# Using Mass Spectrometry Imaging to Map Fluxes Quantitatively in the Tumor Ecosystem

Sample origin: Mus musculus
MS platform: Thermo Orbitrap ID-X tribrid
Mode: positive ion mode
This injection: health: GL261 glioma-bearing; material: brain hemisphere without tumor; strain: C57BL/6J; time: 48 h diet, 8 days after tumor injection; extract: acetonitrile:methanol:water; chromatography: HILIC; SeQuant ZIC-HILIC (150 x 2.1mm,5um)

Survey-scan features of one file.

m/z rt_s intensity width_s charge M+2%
103.075 579 7.3e3 21 - -
113.107 579 7.0e3 19 - -
116.071 579 5.8e3 17 - -
123.964 579 5.8e3 21 - -
72.081 579 5.0e3 12 - -
118.065 579 4.2e3 60 - -
106.053 579 3.9e3 10 - -
357.249 579 3.4e3 14 - -
240.142 579 3.3e3 29 - -
390.891 579 3.2e3 39 - -
629.838 579 2.8e3 27 - -
529.903 579 2.8e3 19 - -
149.023 579 2.8e3 23 - -
101.071 579 2.5e3 27 - -
167.154 579 2.3e3 14 - -
132.056 581 4.2e3 16 - -
90.055 581 3.8e3 27 - -
103.956 581 3.5e3 25 - -
75.100 581 3.2e3 16 - -
309.094 581 2.7e3 51 - -
352.929 583 4.7e4 47 - -
750.791 583 1.2e4 226 - -
236.934 583 7.8e3 54 - -
100.076 583 6.1e3 14 - -
189.159 585 3.9e4 8 - -
306.082 585 1.3e4 10 - -
178.975 585 1.3e4 12 - -
132.077 585 1.1e4 8 - -
190.107 585 9.1e3 55 - -
132.102 585 6.2e3 25 - -
148.060 585 5.2e3 45 - -
152.082 585 3.6e3 12 - -
80.024 585 3.0e3 35 - -
80.049 587 2.0e4 39 - -
130.159 587 1.5e4 39 - -
87.044 587 9.6e3 16 - -
114.091 587 8.5e3 25 - -
116.071 587 7.3e3 39 - -
88.076 587 5.3e3 23 - -
147.076 587 4.8e3 21 - -
86.096 587 4.7e3 25 - -
111.055 587 4.6e3 45 - -
91.054 587 4.3e3 59 - -
106.052 587 3.8e3 18 - -
173.081 587 3.4e3 53 - -
133.063 587 3.2e3 53 - -
393.920 587 2.6e3 23 - -
111.080 587 2.6e3 96 - -
84.081 589 4.5e3 10 - -
159.113 589 3.5e3 57 - -
79.042 591 6.1e4 10 - -
367.135 591 1.4e4 10 - -
158.154 591 8.3e3 44 - -
184.073 591 7.5e3 14 - -
258.061 591 4.8e3 10 - -
202.228 591 2.7e3 55 - -
212.092 593 3.0e4 10 - -
344.059 593 1.9e4 10 - -
304.066 593 1.5e4 12 - -
130.086 593 1.2e4 12 - -
84.081 593 7.8e3 10 - -
276.071 593 6.3e3 8 - -
286.056 593 6.0e3 10 - -
123.080 593 5.5e3 55 - -
360.033 593 4.4e3 10 - -
237.937 593 3.8e3 147 - -
137.046 593 3.7e3 86 - -
204.089 593 2.9e3 23 - -
253.965 595 1.3e4 227 - -
123.100 595 7.6e3 20 - -
123.964 595 7.1e3 35 - -
188.070 595 6.3e3 23 - -
95.060 595 6.2e3 10 - -
72.081 595 4.7e3 10 - -
392.915 595 3.9e3 190 - -
163.133 595 3.5e3 8 - -
198.149 595 2.5e3 43 - -
202.180 597 1.8e4 80 - -
454.858 597 1.2e4 213 - -
130.050 597 7.6e3 18 - -
89.060 597 6.5e3 23 - -
772.773 597 6.4e3 16 - -
206.154 597 4.8e3 143 - -
138.066 597 3.6e3 29 - -
113.107 599 8.1e3 27 - -
158.154 599 7.8e3 8 - -
87.044 599 7.7e3 12 - -
103.075 599 5.9e3 10 - -
171.149 599 3.9e3 52 - -
132.056 599 3.6e3 35 - -
432.847 599 2.8e3 21 - -
252.144 599 2.3e3 29 - -
314.915 601 7.1e3 156 - -
88.076 601 4.9e3 14 - -
173.477 603 1.2e4 23 - -
238.024 603 2.7e3 12 - -
81.045 605 5.3e4 41 - -
74.096 605 2.3e4 27 - -
144.980 605 9.1e3 12 - -
72.081 605 6.3e3 20 - -
170.118 605 4.3e3 57 - -
86.096 605 4.1e3 10 - -
202.924 605 3.1e3 51 - -
234.077 605 2.7e3 18 - -
413.988 605 2.3e3 16 - -
212.092 606 3.3e4 20 - -
130.050 606 7.1e3 29 - -
116.107 606 2.6e3 51 - -
115.087 608 8.4e3 20 - -
147.076 608 4.0e3 20 - -
151.061 608 3.7e3 20 - -
161.165 608 3.1e3 14 - -
87.044 610 9.2e3 45 - -
100.076 610 6.3e3 20 - -
123.100 610 5.7e3 8 - -
103.075 610 5.5e3 18 - -
103.087 610 5.3e3 10 - -
84.044 610 3.8e3 25 - -
151.096 610 3.1e3 49 - -
112.076 610 2.8e3 86 - -
86.060 612 4.5e4 16 - -
131.118 612 8.4e3 41 - -
158.154 612 6.8e3 20 - -
99.055 612 3.8e3 29 - -
114.055 612 3.2e3 165 - -
75.055 612 2.7e3 12 - -
115.069 612 2.5e3 31 - -
86.059 614 9.3e3 18 - -
75.100 614 3.2e3 23 - -
110.071 616 1.2e4 29 - -
100.112 616 6.5e3 25 - -
111.055 616 4.1e3 35 - -
202.924 616 4.0e3 43 - -
69.033 616 2.6e3 22 - -
352.928 618 3.3e4 16 - -
139.123 618 1.0e4 39 - -
132.102 618 6.5e3 18 - -
111.092 618 5.7e3 70 - -
163.133 618 4.3e3 27 - -
109.076 618 4.1e3 16 - -
529.903 618 2.8e3 76 - -
92.032 618 2.6e3 133 - -
104.037 620 1.3e4 90 - -
123.100 620 5.4e3 8 - -
100.076 620 5.0e3 14 - -
88.076 620 4.8e3 12 - -
97.991 620 4.7e3 18 - -
86.096 620 3.8e3 12 - -
144.065 620 3.6e3 72 - -
171.149 620 3.5e3 31 - -
74.096 622 3.7e4 14 1 -
236.934 622 8.7e3 23 - -
95.060 622 6.9e3 10 - -
374.910 622 6.4e3 100 - -
246.177 622 5.6e3 8 - -
528.887 622 3.7e3 74 - -
394.883 622 3.0e3 98 - -
133.097 622 2.5e3 16 - -
590.800 622 2.4e3 41 - -
144.982 624 6.7e4 8 - -
246.181 624 5.5e4 14 1 -
161.165 624 5.4e3 14 - -
202.177 624 2.4e3 16 - -
161.127 626 9.0e3 16 - -
144.101 626 6.3e3 14 - -
103.075 626 6.1e3 18 - -
792.747 626 5.0e3 51 - -
152.092 626 3.6e3 22 - -
166.086 626 3.4e3 88 - -
102.055 626 3.1e3 8 - -
139.123 628 9.6e3 18 - -
83.060 628 7.1e3 27 - -
149.023 628 2.5e3 49 - -
146.081 628 2.5e3 61 - -
255.098 630 9.5e3 18 - -
123.100 630 5.9e3 10 - -
161.165 630 4.6e3 27 - -
125.071 630 4.1e3 18 - -
148.060 630 4.0e3 14 - -
123.055 632 5.2e4 102 1 -
212.092 632 4.7e4 20 - -
79.041 632 1.7e4 39 - -
123.054 632 1.3e4 18 - -
178.975 632 1.2e4 16 - -
130.086 632 3.2e3 12 - -
629.838 632 3.0e3 55 - -
161.128 634 3.8e4 12 1 12
144.102 634 1.9e4 12 - -
72.081 634 6.6e3 20 - -
184.073 634 5.4e3 37 - -
90.055 634 3.3e3 16 - -
151.096 634 3.0e3 23 - -
132.102 636 5.7e3 55 - -
116.143 636 5.0e3 8 - -
199.987 636 4.9e3 195 - -
84.081 636 4.6e3 14 - -
152.082 636 3.7e3 49 - -
95.060 638 5.8e3 18 - -
103.955 638 3.8e3 14 - -
170.117 638 3.5e3 8 - -
